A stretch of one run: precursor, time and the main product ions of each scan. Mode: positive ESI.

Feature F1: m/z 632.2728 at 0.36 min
615.231 100.00
614.218 12.26
598.205 3.72
572.211 4.00
514.205 21.08
513.199 10.41
425.125 10.84
316.094 4.68
315.127 19.70
315.091 5.37
300.135 18.18
299.132 17.54
299.096 17.39
273.117 7.02

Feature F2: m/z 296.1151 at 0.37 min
279.147 23.27
279.097 7.76
278.139 15.48
261.072 24.51
243.063 24.94
215.068 38.29
206.076 14.99
205.078 8.31
189.051 26.09
184.015 9.45
171.043 29.71
149.020 100.00
145.048 11.88
85.027 15.90

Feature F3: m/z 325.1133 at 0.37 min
325.118 55.84
308.144 30.93
268.993 28.90
267.057 66.64
266.890 41.96
253.076 28.03
252.031 22.38
243.027 38.46
212.841 25.72
166.948 18.22
164.072 27.10
161.016 100.00
150.976 84.76
114.892 22.67

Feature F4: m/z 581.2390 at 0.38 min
581.238 100.00
537.247 9.27
498.902 6.62
482.926 11.10
318.918 13.20
316.920 7.97
302.943 6.41
300.945 6.71
297.122 6.67
295.107 14.50
276.899 10.41
253.096 8.61
138.938 8.31
136.939 11.71

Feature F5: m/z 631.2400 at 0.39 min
631.239 100.00
613.230 17.25
548.954 33.98
532.980 21.61
513.211 21.98
466.951 69.63
315.097 16.67
302.945 47.58
299.138 64.50
294.872 15.17
286.971 28.34
284.973 20.78
220.940 16.92
138.937 20.32

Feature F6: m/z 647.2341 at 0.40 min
647.236 82.96
564.926 53.24
548.954 62.28
482.926 100.00
466.953 74.66
464.952 41.54
318.919 51.72
302.945 84.38
300.946 67.85
284.972 31.21
220.941 39.60
218.941 33.44
138.938 44.26
136.939 31.11

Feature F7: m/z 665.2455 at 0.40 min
665.243 100.00
647.231 17.74
629.224 16.65
605.235 16.58
605.121 12.35
566.978 20.08
529.210 18.46
485.072 12.65
443.146 10.36
318.919 9.93
315.135 15.88
302.944 9.86
294.876 8.98
292.876 11.66

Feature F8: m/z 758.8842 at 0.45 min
758.884 100.00
660.905 30.93
594.876 26.39
578.902 67.63
562.931 33.33
496.903 31.62
480.927 57.67
464.951 11.33
398.922 27.98
316.921 72.22
300.946 46.44
234.918 14.83
218.943 29.57
136.940 14.16

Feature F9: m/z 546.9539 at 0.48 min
546.958 90.02
530.193 62.44
529.209 100.00
512.179 22.14
511.198 34.57
467.211 14.99
464.955 49.06
448.982 36.91
382.951 32.34
300.947 83.72
284.974 74.71
218.944 40.77
202.968 30.14
136.940 43.90

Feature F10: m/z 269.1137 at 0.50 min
269.114 20.72
254.108 10.40
251.186 4.70
251.156 6.58
251.127 31.42
225.102 5.21
209.117 100.00
205.122 3.82
186.995 35.74
153.053 10.33
139.037 6.20
135.043 3.79
104.993 33.79
99.080 3.84

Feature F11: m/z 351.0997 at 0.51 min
351.099 100.00
334.208 3.14
333.242 1.57
315.194 4.07
291.197 2.94
291.089 3.91
269.136 6.59
268.998 19.35
255.173 1.83
252.923 8.66
186.997 16.36
161.098 2.18
104.993 4.62
91.056 1.64

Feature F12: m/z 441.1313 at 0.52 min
441.128 100.00
414.218 1.19
406.270 1.77
381.170 1.14
381.128 2.28
380.960 1.14
359.297 1.66
343.145 1.62
305.100 3.06
285.186 0.99
281.126 1.47
277.087 2.19
160.904 1.67
112.894 0.93

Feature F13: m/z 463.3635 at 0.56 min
463.364 100.00
376.260 14.58
88.114 79.20

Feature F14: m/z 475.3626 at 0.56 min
475.366 100.00
376.260 81.88
302.186 2.23
293.186 1.74
100.113 10.16
88.113 3.17
88.076 2.37

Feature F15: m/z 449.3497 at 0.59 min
449.348 100.00
432.211 0.73
376.260 10.78
302.186 0.64
298.135 1.12
297.130 0.53
133.064 1.07
74.098 21.36

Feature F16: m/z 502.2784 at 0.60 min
502.282 100.00
484.320 1.70
415.210 21.89
281.140 3.12
177.127 1.71
135.080 3.06
119.086 11.27
88.113 72.56
88.077 21.60

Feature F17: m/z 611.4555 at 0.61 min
611.451 100.00
551.221 1.52
551.131 1.52
549.240 1.51
423.009 1.33
394.271 2.99
376.259 55.27
332.148 1.57
219.174 32.10

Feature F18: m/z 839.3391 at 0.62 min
839.344 15.58
464.367 31.30
463.364 27.08
453.167 100.00
425.136 29.52

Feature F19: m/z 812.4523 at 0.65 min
812.443 19.09
426.149 39.82
425.147 35.99
398.241 100.00

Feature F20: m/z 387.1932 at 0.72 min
387.192 57.52
331.131 100.00
275.068 19.65
231.078 10.92
227.047 5.82
175.015 54.35
83.050 3.54
71.051 2.09

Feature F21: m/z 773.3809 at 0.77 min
773.376 60.01
398.241 51.56
396.960 2.12
388.206 3.14
387.247 3.14
387.193 100.00
331.131 36.99
275.067 2.87

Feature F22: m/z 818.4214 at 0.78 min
818.417 22.55
432.243 24.07
432.207 8.13
431.209 3.24
425.151 5.74
415.211 32.98
404.219 14.48
387.192 100.00
331.130 17.08
135.083 2.32
119.086 7.26

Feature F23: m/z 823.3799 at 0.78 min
823.377 34.64
437.193 100.00
409.174 21.02

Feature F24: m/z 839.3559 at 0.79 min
839.351 19.60
453.166 100.00
437.191 2.06
425.148 49.37

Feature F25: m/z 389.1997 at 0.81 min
389.200 100.00
333.136 85.21
332.135 27.10
331.128 4.39
277.074 7.33
276.074 3.42
233.083 5.08
232.082 2.56
231.078 2.91
177.020 12.52
176.019 12.11
175.016 21.56
83.051 1.80

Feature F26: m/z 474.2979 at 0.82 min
474.296 100.00
388.196 8.94
387.192 10.24
332.133 4.54
331.129 9.56
175.014 2.10
88.113 62.60
88.077 4.07
59.063 1.95

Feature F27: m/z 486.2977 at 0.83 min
486.296 100.00
468.382 0.88
451.381 0.58
451.340 0.56
433.361 0.85
426.149 0.98
387.194 12.18
331.131 9.42
292.238 0.58
275.067 1.86
175.015 0.96
100.113 23.23
83.086 1.97
55.057 0.77

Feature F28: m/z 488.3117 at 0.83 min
488.310 100.00
471.360 12.45
453.233 2.44
415.207 2.34
387.192 8.50
331.130 9.13
299.258 1.98
281.248 3.61
175.017 4.55
102.127 62.74
102.094 3.29
101.117 1.87
100.113 2.09
74.098 7.39

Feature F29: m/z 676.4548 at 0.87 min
676.446 29.86
617.184 8.96
616.176 100.00
557.160 4.13
290.269 95.85
242.245 2.42
230.248 5.14

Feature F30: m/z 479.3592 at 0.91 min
479.358 100.00
477.809 1.00
462.223 4.81
461.363 1.09
461.190 3.75
451.204 1.30
419.306 1.25
419.253 0.94
419.211 3.48
419.181 4.83
419.107 1.13
392.255 3.15
359.155 0.87
88.112 19.54

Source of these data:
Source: Homo sapiens
Preparation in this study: Serum lipid extraction.
Clinical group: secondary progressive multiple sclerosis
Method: LC-QTOF positive mode
Material: serum
Title: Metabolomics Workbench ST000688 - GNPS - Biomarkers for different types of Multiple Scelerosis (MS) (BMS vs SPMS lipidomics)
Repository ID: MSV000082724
